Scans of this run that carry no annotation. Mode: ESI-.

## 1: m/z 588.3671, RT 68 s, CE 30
moz <- c(78.9590, 88.0394, 135.9450, 152.9956, 202.0788, 203.0860, 255.2328, 321.8092, 332.1291)
I <- c(35, 26, 35, 57, 999, 550, 514, 28, 33)

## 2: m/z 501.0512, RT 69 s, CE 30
moz <- c(59.8952, 61.9886, 99.0087, 163.0779, 164.0810, 165.0189, 201.0716, 202.0555, 202.0788, 202.1020, 203.0862, 274.9180, 357.0190, 366.4102, 375.2265)
I <- c(32, 36, 37, 50, 38, 46, 34, 56, 999, 42, 471, 31, 36, 31, 57)

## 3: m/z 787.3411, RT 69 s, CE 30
moz <- c(119.9756, 135.9451, 161.1051, 184.9380, 195.2319, 202.0788, 203.0861, 281.2498, 283.2685, 515.2955)
I <- c(32, 261, 29, 314, 29, 999, 516, 31, 39, 29)

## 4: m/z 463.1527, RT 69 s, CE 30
moz <- c(59.0136, 64.0010, 183.0673, 202.0788, 203.0863, 307.8136)
I <- c(33, 31, 69, 999, 503, 41)

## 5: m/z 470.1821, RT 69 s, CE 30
moz <- c(105.0228, 199.9912, 201.0719, 202.0788, 203.0866, 251.7239, 331.2021)
I <- c(25, 28, 38, 999, 429, 28, 26)

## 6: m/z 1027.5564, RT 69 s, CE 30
moz <- c(109.9428, 119.9758, 135.9448, 152.9957, 171.1023, 183.0667, 184.9387, 202.0788, 202.1017, 203.0857, 229.1963, 283.2426, 283.2786, 284.2468, 314.3125, 315.0489, 327.2326, 327.2827, 328.2361, 339.2008, 371.0738, 387.1643, 389.0837, 463.2256, 699.3123, 700.3221, 717.3340)
I <- c(17, 18, 39, 529, 17, 34, 18, 569, 41, 272, 77, 518, 33, 66, 16, 152, 999, 38, 96, 33, 138, 18, 52, 34, 123, 35, 25)

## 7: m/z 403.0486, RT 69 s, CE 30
moz <- c(57.9843, 58.9935, 61.9884, 62.9628, 79.9575, 80.9654, 96.9603, 123.0010, 153.9800, 183.0660, 196.0277, 201.0699, 202.0788, 202.1022, 203.0860, 339.1999, 341.0480, 360.0412)
I <- c(28, 32, 59, 29, 99, 31, 122, 26, 28, 67, 37, 48, 999, 65, 432, 83, 170, 56)

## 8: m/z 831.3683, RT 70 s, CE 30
moz <- c(99.0096, 109.9427, 119.9770, 122.9761, 135.9451, 136.9476, 137.9411, 139.0769, 152.9959, 183.0658, 184.9160, 184.9379, 202.0788, 202.1021, 203.0861, 253.2182, 255.2338, 281.2477, 283.2644, 325.1856, 339.2004, 340.2020, 417.2405, 511.0630, 646.4028)
I <- c(17, 34, 39, 64, 972, 16, 34, 15, 66, 99, 20, 999, 427, 25, 185, 48, 34, 95, 26, 46, 58, 21, 33, 15, 24)

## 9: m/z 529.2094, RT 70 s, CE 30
moz <- c(61.9885, 78.1104, 99.0086, 149.0609, 177.0547, 197.8020, 201.0704, 202.0788, 202.1021, 203.0864, 303.2289, 337.7743, 348.0640)
I <- c(69, 25, 157, 280, 27, 26, 36, 999, 60, 441, 34, 28, 28)

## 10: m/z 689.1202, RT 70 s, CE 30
moz <- c(78.9590, 91.0222, 165.0401, 170.9886, 183.0670, 201.0707, 202.0582, 202.0788, 203.0859, 205.1600, 223.0283, 226.2827, 226.9969, 253.2160, 301.0166)
I <- c(344, 55, 41, 56, 55, 34, 30, 999, 452, 236, 60, 28, 164, 39, 80)

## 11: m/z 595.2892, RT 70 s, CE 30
moz <- c(78.9599, 152.9958, 171.0072, 183.0659, 201.0672, 202.0788, 203.0861, 242.1766, 281.2498, 406.2051, 590.1477, 595.2913)
I <- c(32, 372, 36, 35, 30, 999, 480, 58, 160, 33, 33, 81)

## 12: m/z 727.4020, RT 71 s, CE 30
moz <- c(80.1087, 99.0087, 129.1437, 149.0609, 202.0788, 203.0862, 253.2199, 267.2337, 281.2487, 417.1460, 473.2812, 492.7364)
I <- c(27, 906, 31, 43, 999, 413, 47, 42, 72, 30, 59, 25)

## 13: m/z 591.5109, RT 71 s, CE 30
moz <- c(169.0872, 202.0553, 202.0788, 202.1022, 203.0487, 203.0864, 394.3642, 555.4825, 573.4952)
I <- c(37, 69, 999, 58, 32, 464, 34, 40, 47)

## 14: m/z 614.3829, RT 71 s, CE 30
moz <- c(78.9589, 96.9697, 99.0088, 113.0609, 122.9759, 134.9852, 135.9451, 152.9959, 183.0657, 184.9375, 196.1338, 202.0788, 203.0864, 255.2323, 276.1005, 281.2484, 282.2518, 294.1111, 332.1276, 339.2003, 350.1358, 417.2446, 614.3804)
I <- c(83, 24, 19, 10, 14, 33, 17, 103, 26, 13, 16, 169, 72, 11, 33, 999, 122, 18, 36, 14, 37, 30, 41)

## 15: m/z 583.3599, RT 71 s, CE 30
moz <- c(99.0088, 100.0122, 202.0788, 203.0865)
I <- c(999, 26, 217, 103)

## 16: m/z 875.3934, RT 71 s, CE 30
moz <- c(135.9449, 184.9378, 202.0788, 202.1017, 203.0865, 278.1316, 554.0743, 602.8458)
I <- c(409, 373, 999, 59, 489, 28, 37, 30)

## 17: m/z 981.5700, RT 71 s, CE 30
moz <- c(135.9455, 152.9959, 177.1656, 183.0667, 184.9396, 202.0788, 203.0864, 229.1960, 233.7681, 249.1877, 279.2350, 281.2155, 281.2486, 282.2518, 283.2428, 284.2484, 315.0484, 325.1827, 327.2329, 327.3055, 328.2366, 339.1985, 371.0742, 372.0798, 389.0869, 417.2415, 463.2261, 643.3000, 652.3272, 653.3309, 671.3471, 699.3139, 700.3213, 796.3124, 981.5676)
I <- c(24, 549, 13, 10, 11, 300, 139, 47, 11, 14, 18, 14, 999, 114, 276, 34, 137, 16, 609, 13, 87, 22, 225, 16, 42, 22, 38, 10, 11, 119, 34, 122, 20, 13, 61)

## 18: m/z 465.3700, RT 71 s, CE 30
moz <- c(81.9900, 96.9602, 186.1138, 202.0788, 203.0869, 212.0026, 371.7994)
I <- c(30, 49, 129, 999, 491, 33, 27)

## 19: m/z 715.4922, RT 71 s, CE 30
moz <- c(106.0062, 202.0788, 202.1020, 203.0861, 253.2174, 254.2228, 255.2318, 281.2482, 282.2535, 283.2650, 339.1999, 406.8289, 524.3285, 666.1224)
I <- c(29, 999, 48, 571, 353, 92, 71, 246, 37, 124, 33, 36, 31, 32)

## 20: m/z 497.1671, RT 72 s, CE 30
moz <- c(61.9887, 73.0764, 107.1451, 135.9462, 171.9827, 172.9910, 183.0667, 184.9381, 202.0788, 203.0862, 261.2225, 283.2671, 417.2090, 497.1692)
I <- c(34, 26, 28, 47, 136, 38, 29, 41, 999, 537, 37, 39, 44, 343)

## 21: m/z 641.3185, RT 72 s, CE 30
moz <- c(75.0089, 76.0589, 99.0088, 130.0261, 155.9599, 156.9671, 173.0256, 202.0788, 203.0862, 258.1238, 284.9738, 418.9633, 583.3516, 641.3182)
I <- c(40, 25, 263, 25, 103, 399, 36, 999, 471, 204, 57, 43, 34, 351)

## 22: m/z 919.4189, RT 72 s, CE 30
moz <- c(99.0086, 130.8897, 135.9453, 184.9381, 202.0788, 203.0859, 300.2759, 379.9116, 513.2923)
I <- c(46, 32, 270, 209, 999, 551, 29, 30, 34)

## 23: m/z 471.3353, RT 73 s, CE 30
moz <- c(80.9747, 202.0788, 203.0862)
I <- c(27, 999, 502)

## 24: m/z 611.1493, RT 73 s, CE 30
moz <- c(78.9589, 99.0087, 113.0250, 119.9761, 122.9760, 135.9456, 152.9960, 183.0666, 202.0552, 202.0788, 203.0857, 255.2325, 279.2319, 281.2485, 312.2578, 325.1854, 339.1985, 383.1360, 611.1492)
I <- c(46, 82, 29, 37, 91, 56, 107, 61, 51, 999, 523, 30, 57, 84, 29, 36, 62, 24, 323)

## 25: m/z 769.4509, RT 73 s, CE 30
moz <- c(135.9456, 168.9158, 184.9387, 202.0554, 202.0788, 203.0867, 255.2341, 279.2319, 281.2506, 574.6606, 681.3014)
I <- c(76, 26, 95, 59, 999, 426, 57, 38, 84, 27, 23)

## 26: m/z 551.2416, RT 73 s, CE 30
moz <- c(61.9884, 72.9932, 92.9278, 99.0091, 99.0449, 119.9766, 122.9760, 133.0664, 135.9455, 138.9803, 149.0611, 152.9960, 163.0764, 183.0042, 183.0661, 184.9378, 186.9322, 189.0921, 202.0577, 202.0788, 203.0863, 219.1758, 231.1030, 253.2173, 255.2349, 261.2223, 281.2474, 282.2502, 283.2421, 325.1834, 327.2338, 486.9963, 507.3088, 519.1941)
I <- c(143, 28, 38, 57, 31, 48, 86, 39, 54, 33, 33, 56, 79, 29, 45, 43, 41, 39, 29, 999, 473, 35, 69, 29, 86, 64, 34, 42, 38, 56, 46, 42, 58, 28)

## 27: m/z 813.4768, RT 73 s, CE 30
moz <- c(122.9761, 202.0553, 202.0788, 202.1017, 203.0861, 219.2722, 595.8711)
I <- c(34, 47, 999, 47, 444, 31, 25)

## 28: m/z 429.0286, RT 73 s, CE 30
moz <- c(61.9884, 105.0713, 122.9764, 149.0607, 201.0670, 202.0788, 202.1019, 203.0861, 241.0875, 299.0292)
I <- c(32, 56, 35, 807, 28, 999, 53, 496, 25, 29)

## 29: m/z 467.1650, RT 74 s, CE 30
moz <- c(59.0139, 61.9884, 78.9594, 81.9534, 96.9604, 119.9764, 122.9757, 135.9456, 149.0616, 166.0641, 183.0665, 202.0552, 202.0788, 203.0861, 253.2172, 292.1327, 430.3550, 431.2629, 448.3630)
I <- c(105, 113, 46, 31, 96, 40, 49, 42, 66, 44, 41, 62, 999, 483, 58, 38, 34, 41, 30)

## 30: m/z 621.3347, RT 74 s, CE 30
moz <- c(99.0088, 101.9271, 135.9456, 201.8883, 202.0788, 203.0865, 524.3873)
I <- c(209, 27, 29, 25, 999, 483, 27)

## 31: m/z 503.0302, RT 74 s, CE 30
moz <- c(181.1072, 202.0788, 203.0867, 281.2484, 282.9945, 284.9751, 357.0091, 358.9947, 377.0030, 407.9987, 449.0495, 494.1026)
I <- c(25, 999, 466, 71, 27, 45, 28, 39, 182, 29, 32, 27)

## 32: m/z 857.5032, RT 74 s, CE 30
moz <- c(92.9281, 119.9764, 122.9576, 122.9759, 135.9454, 137.9411, 152.9968, 184.9399, 202.0788, 203.0860, 255.2332, 281.2480, 305.2490, 325.1856, 339.1999, 391.2252, 434.1766, 460.2771, 486.6983)
I <- c(27, 40, 30, 65, 93, 41, 49, 35, 999, 458, 84, 67, 30, 60, 66, 58, 26, 27, 27)

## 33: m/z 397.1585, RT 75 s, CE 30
moz <- c(61.9885, 202.0788, 203.0860, 242.1039, 339.1996, 340.2044, 352.0404, 397.1625)
I <- c(43, 999, 461, 39, 612, 76, 974, 56)

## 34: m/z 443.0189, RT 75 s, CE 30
moz <- c(149.0617, 201.0724, 202.0573, 202.0788, 203.0866, 397.0263)
I <- c(67, 28, 22, 999, 427, 266)

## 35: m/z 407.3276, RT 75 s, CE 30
moz <- c(50.9030, 122.9765, 139.0994, 184.1024, 202.0788, 202.1020, 203.0863, 361.3246, 389.3195, 407.3327)
I <- c(26, 48, 27, 29, 999, 53, 496, 61, 51, 47)

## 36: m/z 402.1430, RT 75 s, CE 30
moz <- c(59.9644, 61.9885, 62.9149, 82.0516, 96.9604, 196.0306, 201.0688, 202.0568, 202.0788, 203.0862, 339.2000, 360.0406)
I <- c(18, 28, 17, 18, 60, 23, 31, 22, 999, 493, 18, 24)

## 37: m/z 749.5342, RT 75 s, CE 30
moz <- c(125.0292, 201.0731, 202.0572, 202.0788, 203.0862, 509.0164)
I <- c(18, 21, 21, 999, 448, 15)

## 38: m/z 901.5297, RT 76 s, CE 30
moz <- c(141.8489, 150.9631, 201.0719, 202.0569, 202.0788, 203.0865, 414.4756, 597.3865, 723.0261)
I <- c(15, 16, 28, 24, 999, 456, 20, 20, 19)

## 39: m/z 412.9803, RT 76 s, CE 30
moz <- c(87.0201, 100.8657, 201.0699, 202.0788, 203.0861, 284.9722, 309.6953, 339.2002, 358.9933)
I <- c(16, 17, 30, 999, 504, 23, 18, 126, 99)

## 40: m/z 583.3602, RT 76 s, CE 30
moz <- c(61.9885, 78.9590, 92.9281, 99.0088, 100.0125, 119.9761, 122.9760, 135.9460, 152.9963, 201.0709, 202.0788, 203.0860, 255.2337, 311.1694, 325.1857, 339.1979, 359.9930, 360.9873, 377.2104, 547.3489)
I <- c(36, 19, 15, 999, 26, 18, 31, 27, 14, 12, 539, 219, 10, 11, 12, 16, 11, 11, 23, 28)

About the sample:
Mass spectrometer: Thermo Orbitrap Exploris 120
Sample: run type: pooled QC; material: Tumor cells; chromatography: HILIC; ACQUITY UPLC BEH Amide (150 x 2.1 mm, 1.7 μm)
Study: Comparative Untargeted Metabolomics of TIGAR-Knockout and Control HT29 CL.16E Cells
